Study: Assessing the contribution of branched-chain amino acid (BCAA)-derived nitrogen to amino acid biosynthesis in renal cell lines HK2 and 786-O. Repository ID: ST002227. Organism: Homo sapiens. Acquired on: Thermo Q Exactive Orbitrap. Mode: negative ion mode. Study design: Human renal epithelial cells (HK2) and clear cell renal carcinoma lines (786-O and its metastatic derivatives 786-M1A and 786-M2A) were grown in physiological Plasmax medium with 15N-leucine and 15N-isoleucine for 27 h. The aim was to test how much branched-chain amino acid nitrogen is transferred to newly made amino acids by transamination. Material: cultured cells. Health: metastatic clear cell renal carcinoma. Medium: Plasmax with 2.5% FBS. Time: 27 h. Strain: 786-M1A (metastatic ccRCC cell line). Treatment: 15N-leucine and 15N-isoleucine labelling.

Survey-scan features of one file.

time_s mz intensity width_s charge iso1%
434 114.056 6.6e5 27 - -
434 89.024 3.5e5 77 - -
434 137.891 1.6e5 20 - -
434 125.900 1.5e5 6 - -
434 172.842 1.1e5 10 - -
434 177.091 1.0e5 194 - -
434 174.839 8.6e4 13 - -
434 211.133 7.3e4 89 - -
434 260.979 6.7e4 17 - -
434 240.022 6.4e4 18 - -
434 119.035 5.8e4 27 - -
434 120.948 5.7e4 13 - -
434 132.862 5.2e4 25 - -
435 84.009 3.5e5 7 - -
435 168.836 3.1e5 33 - -
435 154.036 2.1e5 108 - -
435 174.828 1.2e5 26 - -
435 256.235 9.9e4 123 - -
435 219.186 7.6e4 8 - -
435 130.087 7.6e4 96 - -
435 309.033 5.6e4 13 - -
435 259.075 5.5e4 8 - -
435 83.014 5.1e4 18 - -
437 173.828 6.1e5 26 - -
437 103.999 5.2e5 44 - -
437 135.894 3.8e5 8 - -
437 160.097 1.4e5 22 - -
437 238.024 1.4e5 19 - -
437 115.053 9.4e4 13 - -
437 341.171 7.0e4 13 - -
438 123.902 6.6e5 9 - -
438 197.807 3.2e5 10 - -
438 172.829 2.4e5 33 - -
438 195.810 2.4e5 8 - -
438 199.804 1.4e5 8 - -
438 171.102 1.1e5 87 - -
438 202.048 1.1e5 18 - -
438 118.951 8.5e4 28 - -
438 158.982 8.0e4 18 - -
438 206.103 7.1e4 21 - -
439 129.092 4.9e5 78 - -
439 244.170 8.2e4 61 - -
439 175.825 6.9e4 23 - -
439 139.022 6.8e4 82 - -
439 204.087 5.7e4 17 - -
439 198.975 5.1e4 4 - -
440 76.970 2.2e5 17 - -
440 219.163 8.6e4 35 - -
440 111.016 7.0e4 9 - -
442 170.833 4.2e5 36 - -
442 98.024 2.1e5 110 - -
442 223.101 1.3e5 21 - -
442 141.016 8.0e4 16 - -
442 455.079 6.2e4 13 - -
443 138.019 6.8e5 20 - -
443 102.064 9.7e4 199 - -
443 284.267 7.3e4 115 - -
443 94.993 5.3e4 13 - -
443 167.012 5.3e4 17 - -
443 127.026 5.2e4 22 - -
444 121.029 7.6e5 60 - -
444 171.138 5.7e5 628 - -
446 135.894 2.6e5 13 - -
446 111.045 5.1e4 37 - -
448 116.928 2.7e5 16 - -
448 165.005 2.5e5 26 - -
448 138.860 2.3e5 22 - -
448 224.979 1.3e5 15 - -
448 365.887 5.2e4 24 - -
450 335.049 6.3e5 15 1 12
450 84.009 3.5e5 14 - -
450 76.970 2.0e5 10 - -
450 168.018 1.7e5 19 - -
450 189.002 1.4e5 18 - -
450 139.026 9.7e4 19 - -
451 183.015 1.5e5 84 - -
451 180.926 9.4e4 36 - -
451 251.998 6.0e4 17 - -
452 226.976 5.0e4 14 - -
453 129.092 5.0e5 13 - -
453 166.013 2.8e5 21 - -
453 213.783 1.0e5 22 - -
453 167.028 6.9e4 19 - -
453 211.785 6.2e4 22 - -
453 214.070 5.5e4 105 - -
455 102.056 5.1e5 10 - -
455 219.185 9.0e4 24 - -
455 215.781 7.6e4 18 - -
455 220.992 6.2e4 13 - -
455 121.065 5.7e4 104 - -
456 246.897 8.2e4 32 - -
456 169.024 5.9e4 19 - -
456 94.993 5.1e4 10 - -
457 133.087 6.1e4 97 - -
457 115.053 5.6e4 42 - -
457 219.207 5.0e4 18 - -
458 224.803 1.1e5 85 - -
458 226.800 7.7e4 68 - -
458 286.890 6.4e4 35 - -
460 165.040 6.3e5 61 - -
460 119.947 9.8e4 60 - -
460 112.017 7.6e4 24 - -
460 94.993 6.3e4 11 - -
462 285.044 5.7e4 20 - -
464 103.059 5.0e4 20 - -
465 203.053 1.3e5 20 - -
465 141.092 1.2e5 196 - -
465 259.058 1.2e5 22 - -
465 243.045 6.0e4 20 - -
465 352.861 5.8e4 36 - -
466 135.970 1.8e5 201 - -
469 260.997 2.4e5 32 - -
469 76.970 2.4e5 18 - -
469 219.051 5.3e4 17 - -
472 138.019 6.8e5 16 - -
472 262.995 2.6e5 33 - -
472 164.038 1.3e5 18 - -
474 244.066 2.4e5 31 - -
474 80.917 1.5e5 31 - -
474 116.079 1.5e5 616 - -
474 183.075 5.1e4 24 - -
475 95.980 3.3e5 10 - -
475 227.793 5.5e4 52 - -
478 135.029 2.0e5 43 - -
478 289.069 7.6e4 19 - -
479 219.166 7.8e4 5 - -
480 129.092 5.1e5 82 - -
480 114.056 3.8e5 88 - -
480 225.795 1.7e5 72 - -
481 154.947 7.2e5 22 - -
481 116.928 6.3e5 34 - -
481 76.970 2.5e5 18 - -
481 221.800 2.3e5 65 - -
481 80.917 1.6e5 18 - -
481 253.092 1.2e5 23 - -
481 247.046 6.5e4 25 - -
483 95.980 3.6e5 13 - -
483 126.905 3.5e5 36 - -
483 267.024 1.2e5 20 - -
484 173.092 1.4e5 22 - -
486 223.797 3.0e5 74 - -
486 132.923 1.1e5 105 - -
486 142.917 1.0e5 76 - -
489 121.029 7.0e5 9 - -
489 126.905 3.3e5 6 - -
495 96.969 5.4e5 8 - -
495 146.965 4.2e5 53 - -
495 86.024 5.3e4 100 - -
497 121.029 7.0e5 10 - -
497 85.029 1.9e5 17 - -
497 292.891 9.5e4 49 - -
497 206.046 7.3e4 79 - -
497 142.050 5.5e4 10 - -
497 196.902 5.2e4 67 - -
498 126.905 3.8e5 11 - -
498 117.928 1.0e5 61 - -
498 192.911 7.3e4 70 - -
498 262.907 5.2e4 42 - -
499 138.019 6.7e5 27 - -
499 294.903 1.7e5 52 - -
499 254.881 1.6e5 87 - -
499 265.147 8.8e4 91 - -
499 330.860 7.0e4 76 - -
500 90.971 3.1e5 73 - -
500 233.923 1.6e5 66 - -
500 140.919 9.9e4 77 - -
500 156.943 9.4e4 77 - -
500 312.913 9.0e4 50 - -
500 174.961 6.9e4 56 - -
500 191.019 6.7e4 14 - -
502 273.882 8.3e4 58 - -
502 222.914 6.5e4 50 - -
503 105.936 2.2e5 19 - -
503 188.939 1.5e5 70 - -
503 206.949 9.1e4 67 - -
503 332.858 8.4e4 69 - -
503 377.982 5.3e4 43 - -
504 313.930 2.6e5 65 - -
504 184.967 1.7e5 84 - -
504 310.901 1.6e5 65 - -
504 301.071 6.6e4 107 - -
504 312.010 6.0e4 58 - -
505 138.019 6.2e5 6 - -
505 228.931 3.7e5 62 - -
505 76.970 2.7e5 18 - -
505 80.917 1.9e5 18 - -
505 78.919 1.5e5 56 - -
505 400.867 1.1e5 57 - -
505 140.978 8.4e4 85 - -
507 334.895 1.9e5 57 - -
507 180.812 1.2e5 93 - -
507 155.946 9.6e4 58 - -
507 302.072 9.1e4 33 - -
507 268.923 7.3e4 51 - -
507 350.859 6.7e4 51 - -
507 272.921 5.2e4 41 - -
509 162.959 2.8e5 69 - -
509 176.817 1.6e5 116 - -
509 252.883 1.6e5 90 - -
511 94.983 5.7e4 33 - -
511 314.930 5.3e4 48 - -
512 78.919 1.4e5 8 - -
512 244.905 5.3e4 52 - -
513 96.969 5.5e5 15 - -
513 90.971 3.4e5 13 - -
513 167.836 1.9e5 5 - -
513 275.053 1.6e5 28 - -
513 171.831 1.1e5 6 - -
513 277.050 6.1e4 27 - -
513 239.076 5.9e4 34 - -
514 94.993 8.4e4 38 - -
516 89.024 4.2e5 14 - -
516 178.815 2.3e5 125 - -
516 94.983 5.4e4 25 - -
517 80.917 1.8e5 9 - -
517 166.050 9.3e4 204 - -
517 211.001 8.7e4 18 - -
519 96.969 4.6e5 8 - -
519 333.049 1.3e5 16 - -
519 183.082 1.2e5 14 - -
519 127.040 6.5e4 60 - -
521 119.035 1.2e5 23 - -
521 94.993 7.4e4 6 - -
522 84.009 4.0e5 89 - -
522 122.967 1.4e5 77 - -
522 75.008 6.3e4 41 - -
523 126.905 4.3e5 23 - -
523 80.916 1.7e5 5 - -
523 285.989 9.6e4 10 - -
523 202.033 8.6e4 14 - -
523 122.032 7.9e4 108 - -
523 88.040 6.9e4 106 - -
525 203.028 4.0e5 11 - -
525 258.981 3.9e5 33 1 8
525 158.043 1.8e5 13 - -
525 245.996 1.0e5 11 - -
525 351.960 9.6e4 10 - -
525 358.135 8.4e4 13 - -
525 140.032 5.9e4 9 - -
526 118.063 6.0e4 19 - -
526 180.025 5.3e4 10 - -
528 126.904 4.4e5 46 - -
528 369.992 3.0e5 14 1 19
528 118.046 1.1e5 14 - -
528 300.129 8.0e4 15 - -
530 265.047 7.7e5 8 1 6
530 96.969 7.2e5 37 - -
530 183.082 3.3e5 6 - -
530 134.894 2.6e5 5 - -
530 290.087 1.1e5 18 - -
530 351.982 9.2e4 13 - -
530 100.040 7.4e4 38 - -
530 243.054 7.3e4 19 - -
530 335.935 6.8e4 10 - -
530 392.993 6.4e4 8 - -
530 181.965 5.2e4 9 - -
531 212.834 4.5e5 150 - -
531 293.014 1.8e5 14 1 18
531 294.012 1.2e5 15 - -
531 79.956 7.2e4 8 - -
531 518.007 6.5e4 5 - -
532 364.091 1.7e5 15 - -
532 94.993 1.0e5 56 - -
532 219.163 9.1e4 36 - -
532 328.124 6.3e4 10 - -
532 287.028 5.5e4 9 - -
532 434.025 5.5e4 6 - -
532 383.113 5.3e4 14 - -
532 119.048 5.3e4 15 - -
533 247.981 1.1e5 16 - -
533 273.007 6.6e4 9 - -
535 308.098 5.5e5 19 1 14
535 102.056 3.5e5 8 - -
535 219.186 9.0e4 57 - -
536 334.080 1.7e5 15 - -
536 123.989 1.0e5 4 - -
536 286.977 8.6e4 10 - -
536 219.207 6.4e4 18 - -
536 361.006 5.8e4 5 - -
536 93.019 5.7e4 96 - -
537 124.013 7.8e5 11 - -
537 124.002 7.6e5 13 - -
537 123.992 4.3e5 22 - -
537 124.000 3.7e5 14 - -
537 114.936 2.1e5 95 - -
537 216.830 1.8e5 150 - -
537 240.143 1.4e5 169 - -
537 415.101 8.2e4 10 - -
537 479.922 7.2e4 15 - -
537 299.976 6.3e4 24 - -
537 121.991 5.4e4 18 - -
538 79.957 4.1e5 14 - -
538 335.094 1.9e5 19 - -
538 124.121 1.8e5 18 - -
538 357.939 1.8e5 20 - -
538 646.046 1.5e5 15 - -
538 185.081 9.4e4 48 - -
538 433.112 7.1e4 11 - -
538 167.996 6.3e4 13 - -
540 76.970 2.5e5 10 - -
540 624.064 1.2e5 10 - -
540 149.060 8.5e4 62 - -
540 229.971 7.6e4 12 - -
540 227.128 6.9e4 14 - -
540 749.079 6.7e4 9 - -
540 396.017 6.1e4 19 - -
540 486.020 5.7e4 10 - -
540 371.065 5.3e4 23 - -
541 163.999 7.7e5 20 - -
541 138.019 6.7e5 37 - -
541 214.832 4.6e5 150 - -
541 299.968 4.6e5 22 - -
541 125.004 4.2e5 22 - -
541 298.971 4.0e5 22 - -
541 102.056 3.8e5 17 - -
541 207.989 2.9e5 23 - -
541 521.032 2.7e5 15 1 10
541 499.050 2.2e5 13 - -
541 668.028 1.8e5 15 - -
541 79.956 1.7e5 15 - -
541 367.104 6.2e4 24 - -
541 411.982 5.3e4 8 - -
542 105.936 4.4e5 30 - -
542 690.010 1.5e5 18 - -
542 106.980 1.3e5 20 - -
542 197.975 1.1e5 19 - -
542 114.901 8.1e4 12 - -
542 278.980 8.0e4 20 - -
542 306.085 6.7e4 20 - -
542 419.995 5.9e4 15 - -
542 219.102 5.7e4 16 - -
543 418.000 3.1e5 23 - -
543 543.014 2.6e5 19 1 9
543 564.996 2.3e5 20 1 17
543 127.006 1.4e5 18 - -
543 401.945 1.2e5 15 - -
543 123.969 1.2e5 22 - -
543 153.071 7.3e4 23 - -
543 358.938 5.4e4 10 - -
545 114.936 2.2e5 42 - -
545 453.926 1.6e5 22 1 14
545 123.990 1.4e5 10 - -
545 124.046 1.4e5 12 - -
545 194.081 1.3e5 194 - -
545 382.047 1.3e5 19 - -
545 711.991 9.9e4 19 - -
545 418.189 6.1e4 15 - -
546 124.014 1.7e5 23 - -
546 124.026 9.7e4 20 - -
546 435.915 9.0e4 19 - -
546 155.071 6.7e4 17 - -
546 215.055 6.4e4 24 - -
546 125.013 6.3e4 20 - -
546 115.053 5.5e4 28 - -
546 124.047 5.2e4 18 - -
547 123.996 1.9e5 19 - -
549 272.999 3.8e5 25 - -
549 221.181 2.0e5 204 - -
549 272.007 1.8e5 24 - -
549 604.988 7.8e4 15 - -
549 113.060 6.8e4 39 - -
549 670.958 6.1e4 7 - -
549 94.977 5.1e4 9 - -
550 130.050 7.7e5 5 - -
550 436.112 2.5e5 17 1 16
550 310.996 2.0e5 25 - -
550 457.992 1.7e5 15 - -
550 376.967 1.5e5 15 - -
550 213.078 1.3e5 200 - -
550 242.103 1.0e5 136 - -
550 217.835 6.6e4 24 - -
550 563.955 5.1e4 8 - -
551 416.960 9.7e4 12 - -
551 523.963 7.4e4 27 - -
551 507.148 6.8e4 14 - -
551 330.860 6.1e4 13 - -
551 206.010 5.2e4 15 - -
552 217.029 5.7e5 15 - -
552 272.882 3.0e5 112 - -
552 210.931 1.6e5 14 - -
552 183.081 1.0e5 6 - -
552 288.908 7.4e4 13 - -
552 261.977 6.8e4 19 - -
552 482.931 6.6e4 6 - -
554 260.979 3.7e5 15 - -
554 123.994 2.1e5 5 - -
554 269.963 1.6e5 15 - -
554 292.890 8.9e4 19 - -
554 110.024 7.9e4 15 - -
554 130.095 6.5e4 25 - -
555 76.970 3.1e5 11 - -
555 113.024 2.8e5 53 - -
555 313.930 2.5e5 17 - -
555 130.062 2.3e5 4 - -
555 254.881 1.3e5 19 - -
555 162.959 1.3e5 15 - -
555 117.928 1.0e5 24 - -
555 335.935 9.6e4 13 - -
555 273.882 7.7e4 9 - -
555 359.119 6.6e4 14 - -
